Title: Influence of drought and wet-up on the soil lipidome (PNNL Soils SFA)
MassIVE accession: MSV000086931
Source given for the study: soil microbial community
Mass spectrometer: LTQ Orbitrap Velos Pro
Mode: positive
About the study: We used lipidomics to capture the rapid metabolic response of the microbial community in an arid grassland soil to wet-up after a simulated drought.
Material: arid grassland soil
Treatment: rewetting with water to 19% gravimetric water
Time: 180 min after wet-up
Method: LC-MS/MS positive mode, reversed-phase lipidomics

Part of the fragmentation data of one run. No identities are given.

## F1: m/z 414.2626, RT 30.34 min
109.1158|7
215.9589|23
395.3546|44
396.2812|100
397.2700|58
414.2595|98

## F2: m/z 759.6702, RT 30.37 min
665.6876|34
683.7072|44
701.6902|100

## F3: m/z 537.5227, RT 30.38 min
123.0387|19
127.1667|14
137.0749|16
141.1516|16
151.1548|15
155.1079|21
165.1043|18
183.0976|12
211.2015|32
249.1663|24
267.2838|53
281.1204|33
311.3023|42
469.4286|34
504.0784|23
518.5388|11
519.3926|100
520.2228|50

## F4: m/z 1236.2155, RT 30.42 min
553.7116|11
555.6872|5
571.5894|4
609.7543|7
627.7005|21
629.7829|7
645.7502|13
663.7138|100
665.6641|23
1200.2946|8
1218.2877|75

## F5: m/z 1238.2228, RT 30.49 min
553.6190|5
554.6580|6
555.7319|5
610.6515|5
627.7423|5
628.6730|11
629.6777|12
630.7010|5
646.7327|6
647.7932|5
663.7216|29
664.7204|57
665.7355|37
666.6868|13
667.7198|10
1202.4547|11
1220.2748|100
1238.2292|60

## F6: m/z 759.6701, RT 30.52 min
665.6886|32
683.7037|44
701.7048|100
702.4125|5

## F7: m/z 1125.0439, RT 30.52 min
109.0998|100
331.0302|76
500.4514|81
505.0228|79
596.8857|76
827.0391|99
832.4586|81
878.7003|75
971.4702|87
1039.5027|63
1121.2383|71

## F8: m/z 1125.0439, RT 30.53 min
626.4763|7
801.2900|5
868.7776|7
870.8826|9
1055.6073|6
1056.7783|5
1063.0468|7
1065.2634|8
1066.8798|6
1089.4237|10
1090.1741|8
1093.2573|6
1107.0266|100
1108.0636|15

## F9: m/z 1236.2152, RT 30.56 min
553.5273|12
555.7346|5
571.5938|4
609.6804|8
627.6037|22
629.7399|8
645.6766|11
663.6116|100
665.6412|25
957.7979|8
1200.1995|6
1218.1855|80
1236.2043|38

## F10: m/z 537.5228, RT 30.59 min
125.0923|15
127.1624|16
137.0702|19
179.1905|17
183.2249|15
211.2182|54
249.3000|37
267.2648|63
271.2887|20
281.2908|15
282.1508|16
311.2737|63
468.3823|14
469.3546|34
504.1946|27
519.4221|100
520.4052|37
528.2995|14

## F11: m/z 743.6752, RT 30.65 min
667.1568|6
667.7748|68
674.3795|8
685.6777|100
725.0269|6
725.8332|18

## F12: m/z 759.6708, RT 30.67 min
665.6762|31
683.6819|47
701.6603|100

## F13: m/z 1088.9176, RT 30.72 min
528.5753|15
546.5557|68
1035.0216|7
1053.0396|23
1071.0587|100

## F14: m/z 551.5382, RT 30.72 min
267.2557|5
296.3560|9
325.2716|5
427.3236|4
455.3168|4
481.3208|5
482.5518|5
483.4139|34
495.3458|100
496.3836|5
533.4682|40
534.6368|30

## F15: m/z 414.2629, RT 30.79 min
215.9733|24
217.0772|4
241.1425|4
395.3281|36
396.2643|88
397.2617|57
414.2685|100

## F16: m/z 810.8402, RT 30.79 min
809.8387|1
810.2639|1
810.3359|1
810.4038|1
810.4799|1
810.5385|1
810.8417|100
811.0760|1
811.1283|1
811.2073|1
811.2722|1

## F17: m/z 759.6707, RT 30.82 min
665.6444|33
683.6711|42
701.6542|100
702.2696|4

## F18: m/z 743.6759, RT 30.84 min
667.6815|69
674.5493|8
684.8275|7
685.6861|100
724.9194|6
725.7334|15

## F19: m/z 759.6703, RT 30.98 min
665.6508|34
683.6846|45
701.6528|100

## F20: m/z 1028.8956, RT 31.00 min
500.5480|5
542.5021|7
974.9960|8
992.9930|27
1010.9750|100

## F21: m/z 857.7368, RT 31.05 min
325.1375|6
326.1515|5
415.3853|6
441.3948|100
443.4126|21
577.4614|5
578.5365|5
579.5899|6
589.5460|10
590.5825|32
591.5259|89
593.5296|11
829.8399|8
839.1310|4
839.8521|23

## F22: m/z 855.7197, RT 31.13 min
97.1008|4
111.1164|3
165.0907|7
191.0699|12
309.1115|4
311.1271|12
323.1273|24
325.1427|45
337.1429|7
365.1739|7
561.4294|7
576.4168|13
577.4244|13
589.4240|81
827.7270|7
855.7195|100

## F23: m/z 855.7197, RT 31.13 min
323.0873|4
325.1135|21
577.4870|14
589.4547|100
827.8220|13
837.2601|5
837.9077|12
838.6487|7

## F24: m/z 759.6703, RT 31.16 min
665.6616|33
683.6940|42
701.6778|100

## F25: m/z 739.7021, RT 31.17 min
608.7916|5
663.7780|4
681.7144|100

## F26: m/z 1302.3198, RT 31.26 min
557.7125|6
597.7475|6
613.7158|5
615.7277|13
633.7104|6
651.6511|16
669.6767|15
689.7592|5
707.8239|14
725.6625|27
743.7737|27
856.7452|5
1210.4037|6
1228.4055|24
1246.3617|7
1266.3839|7
1284.3458|100

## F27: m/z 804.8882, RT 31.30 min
272.2295|5
282.3263|9
296.3075|17
300.2909|100
328.2916|7
786.9718|78
788.0062|14

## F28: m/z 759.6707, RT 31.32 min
95.0852|7
184.0745|5
384.3253|100
401.3514|72
665.5942|22

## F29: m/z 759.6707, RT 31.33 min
665.6416|33
683.6689|43
701.6396|100

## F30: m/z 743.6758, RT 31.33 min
667.6479|73
674.3074|10
685.5864|100
724.7664|5
725.6639|13

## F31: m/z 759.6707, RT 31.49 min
665.6999|33
683.6945|43
701.6824|100

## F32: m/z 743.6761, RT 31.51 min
667.6173|74
674.3364|9
685.6021|100
724.9167|5
725.7034|11

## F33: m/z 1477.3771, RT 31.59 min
494.3778|88
693.5556|92
707.6129|100
1367.1963|93
1408.8654|93

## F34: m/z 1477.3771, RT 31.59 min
1315.4760|1
1458.5819|2
1459.3090|3
1460.3386|2
1477.3966|100

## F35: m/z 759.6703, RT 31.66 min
665.6624|31
683.6784|44
701.6749|100

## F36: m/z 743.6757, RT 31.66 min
666.8532|5
667.7149|76
674.3656|13
675.4268|4
685.1430|15
685.7436|100
725.7083|10

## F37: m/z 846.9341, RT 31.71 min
296.3307|1
534.5975|5
535.6002|2
562.6290|1
576.6447|1
590.6598|9
591.6636|4
594.6551|1
828.9268|5
829.9292|3
830.9343|1
846.9362|100

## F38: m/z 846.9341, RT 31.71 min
534.8174|25
590.8831|52
829.2656|100
830.2706|25

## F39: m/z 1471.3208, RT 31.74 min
666.8356|17
753.4819|15
788.5470|19
1033.1851|25
1045.0610|26
1080.3879|19
1105.0458|16
1114.9056|15
1185.4711|21
1200.0481|21
1259.0894|20
1274.7499|14
1412.0624|18
1417.4082|16
1419.5084|19
1436.6018|16
1454.3284|100
1455.3889|30

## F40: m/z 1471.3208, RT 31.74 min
587.7225|14
647.4471|22
907.9445|10
965.8853|11
983.9358|10
1061.8767|12
1131.0854|18
1176.8557|18
1196.4557|10
1239.9546|11
1252.9899|15
1274.2212|10
1356.2577|11
1408.7937|14
1413.6794|20
1452.9164|100
1453.8784|53
1454.7212|18

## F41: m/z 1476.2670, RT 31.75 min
1475.4226|1
1475.6267|1
1476.2756|100

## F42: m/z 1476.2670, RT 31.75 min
1476.6573|100

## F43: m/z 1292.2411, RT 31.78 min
551.5608|14
553.5967|22
569.5859|13
609.6241|21
611.6115|13
627.6310|23
629.7015|17
645.7368|30
665.7258|11
683.6431|19
701.6866|35
719.6765|38
737.7013|65
1200.2863|26
1218.3478|33
1238.3569|10
1256.2960|31
1274.3187|100

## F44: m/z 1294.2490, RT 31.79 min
628.6888|11
629.7208|11
645.7227|11
646.7039|11
701.8218|11
702.7425|17
703.7508|18
720.7429|15
721.7104|16
737.6915|16
738.7275|30
739.8159|21
1202.3271|16
1220.3859|27
1258.3893|22
1275.7369|14
1276.3915|100
1294.2341|33

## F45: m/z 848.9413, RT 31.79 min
534.5975|2
535.6000|4
536.6041|2
590.6594|3
591.6634|8
592.6670|4
595.6577|1
829.9295|5
830.9335|4
831.9308|1
847.3233|1
847.4003|1
848.9412|100

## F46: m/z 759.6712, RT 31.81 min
102.1273|5
184.0739|5
188.1796|4
276.8169|4
355.2997|9
384.3253|100
401.3510|52
665.5947|7
759.6718|15

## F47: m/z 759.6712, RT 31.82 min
665.6642|31
683.6603|43
701.6665|100

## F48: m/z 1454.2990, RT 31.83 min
679.5219|5
826.6722|5
847.0439|100
848.1292|45
1052.0392|4
1148.0671|5
1186.2740|5
1198.1382|5
1386.8966|13
1388.4182|7
1390.4812|7
1397.2029|7
1402.5370|6
1427.5190|7
1436.6666|24
1437.3517|59
1438.0065|13
1445.9500|5

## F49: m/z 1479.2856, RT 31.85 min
1478.5637|100
1479.3873|38

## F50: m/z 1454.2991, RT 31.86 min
847.0262|76
989.9125|10
1008.8386|9
1014.1863|6
1041.6978|6
1057.0542|12
1061.0889|9
1063.9656|6
1157.4312|7
1185.4857|8
1368.6050|6
1389.3956|7
1396.6542|10
1410.2828|10
1417.5400|6
1436.3325|100
1437.2793|35
1438.3069|7

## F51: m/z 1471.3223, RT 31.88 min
585.7001|15
588.6583|29
589.6688|18
865.8728|65
993.7200|60
1015.3938|18
1059.2360|95
1103.4016|44
1126.1354|57
1131.3805|29
1202.3973|21
1226.3986|56
1293.2098|47
1343.9767|47
1358.8572|55
1414.6473|32
1415.5610|47
1453.9731|100

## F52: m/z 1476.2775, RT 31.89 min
1470.0096|45
1470.6819|49
1471.3597|52
1471.8789|51
1472.0366|50
1472.3857|56
1472.5518|57
1472.7205|48
1473.0752|70
1473.2218|58
1473.4030|60
1473.5851|82
1473.7501|76
1473.9122|72
1474.0957|82
1474.2595|81
1474.4358|100
1474.6022|95

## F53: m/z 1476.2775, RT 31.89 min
603.5729|16
678.0093|10
893.8394|10
1078.8879|10
1093.8223|9
1166.3691|14
1172.3170|20
1219.0763|9
1288.2216|13
1314.4524|21
1315.4287|100
1316.5381|98
1359.7224|10
1421.9244|16
1434.2725|12
1435.0558|9
1445.5543|11
1460.0806|71

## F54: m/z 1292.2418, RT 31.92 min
551.5712|14
553.5908|22
569.5576|10
607.6207|8
609.6037|19
611.6625|12
627.6167|20
629.7919|11
645.6251|23
683.7437|15
701.7116|28
719.6695|29
737.6790|56
1200.3119|21
1218.3108|35
1238.3055|8
1256.2808|24
1274.2784|100

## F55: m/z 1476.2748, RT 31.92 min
1475.4355|1
1475.6338|1
1476.2743|100

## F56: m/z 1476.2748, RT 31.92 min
1476.5168|100

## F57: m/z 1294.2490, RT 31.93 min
553.6375|9
610.6072|9
611.5864|9
628.6788|10
629.7629|10
646.7502|12
702.6712|13
703.8058|11
719.7238|9
720.7504|12
721.6952|12
737.6949|10
738.6804|33
739.7291|14
1202.2924|17
1220.3188|19
1258.2799|23
1276.2858|100

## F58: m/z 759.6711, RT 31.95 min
665.6780|33
683.6919|47
701.6940|100

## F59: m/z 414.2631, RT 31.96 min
109.0512|5
215.9620|25
395.3553|43
396.2498|100
397.2233|60

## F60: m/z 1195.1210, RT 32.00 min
533.3845|17
780.7457|7
872.8412|7
873.8149|8
900.3598|11
901.2957|10
902.0096|7
912.9988|10
914.8701|18
915.7580|34
916.7390|90
924.8062|25
938.8759|9
956.8914|7
1151.7675|11
1159.0837|9
1177.2024|100
1178.1791|82

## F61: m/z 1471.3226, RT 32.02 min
865.6630|21
980.9828|26
991.5428|32
1019.1514|40
1026.0583|26
1074.2277|38
1086.0039|40
1199.4575|38
1202.4742|23
1267.6038|30
1292.4742|21
1319.8033|29
1402.3248|32
1436.0750|23
1440.4764|22
1453.7792|100
1454.4503|42
1455.3873|30

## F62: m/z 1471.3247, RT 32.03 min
352.3292|17
581.5843|34
675.1645|17
915.9536|17
1093.0125|19
1135.1719|19
1182.3380|17
1197.7643|30
1294.3558|16
1387.4690|40
1413.6753|17
1425.4513|17
1428.1318|31
1435.8777|17
1438.5588|24
1452.4773|30
1453.6448|100
1454.4734|41

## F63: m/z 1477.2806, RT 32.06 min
1476.5206|98
1477.3923|100

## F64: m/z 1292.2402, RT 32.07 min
551.6522|12
553.6916|18
555.5857|9
569.6167|8
609.6535|24
611.7183|13
627.6920|17
645.7886|25
663.7153|10
683.7017|13
701.6874|30
719.6699|35
721.6930|13
737.6508|57
1200.4169|19
1218.2941|28
1256.3258|26
1274.2415|100

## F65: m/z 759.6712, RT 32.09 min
102.1268|5
355.3024|4
384.3257|100
401.3519|72
665.5974|26

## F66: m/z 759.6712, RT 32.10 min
665.6870|31
683.6824|43
701.6876|100

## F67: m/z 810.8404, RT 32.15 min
809.8468|1
809.9061|1
810.3336|1
810.4043|1
810.4776|1
810.5406|1
810.6061|1
810.8416|100
811.1356|1
811.2068|1
811.2713|1

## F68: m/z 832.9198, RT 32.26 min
268.2994|2
272.2944|8
282.3151|3
296.3307|7
300.3255|28
301.3287|4
310.3463|1
324.3621|3
328.3568|11
329.3602|1
352.3935|2
356.3883|8
357.3916|1
814.9099|4
815.9127|2
832.9201|100

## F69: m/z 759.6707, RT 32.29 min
665.6244|31
683.6647|42
701.6325|100

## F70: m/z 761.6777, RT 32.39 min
666.7254|8
667.6741|31
684.7318|12
685.6913|46
702.7864|36
703.7029|100
743.6265|11

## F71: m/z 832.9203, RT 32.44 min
268.2993|1
272.2943|6
282.3148|3
296.3306|7
300.3254|30
310.3459|1
324.3620|3
328.3567|14
352.3930|2
356.3881|7
814.9094|5
815.4537|1
832.9198|100

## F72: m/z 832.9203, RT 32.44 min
272.3189|10
282.3137|6
300.3125|51
328.3671|27
356.4162|17
815.1182|100
816.1025|13

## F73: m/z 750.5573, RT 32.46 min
464.5212|21
483.4911|16
520.6592|74
649.7543|10
663.4476|62
680.7032|10
681.4194|10
682.4662|9
690.6891|11
692.5896|14
706.5682|15
715.7239|9
721.4847|12
722.4786|15
731.9811|77
732.7622|100
733.5688|40
741.8201|11

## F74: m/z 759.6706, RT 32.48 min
665.5913|31
683.6492|48
701.6064|100
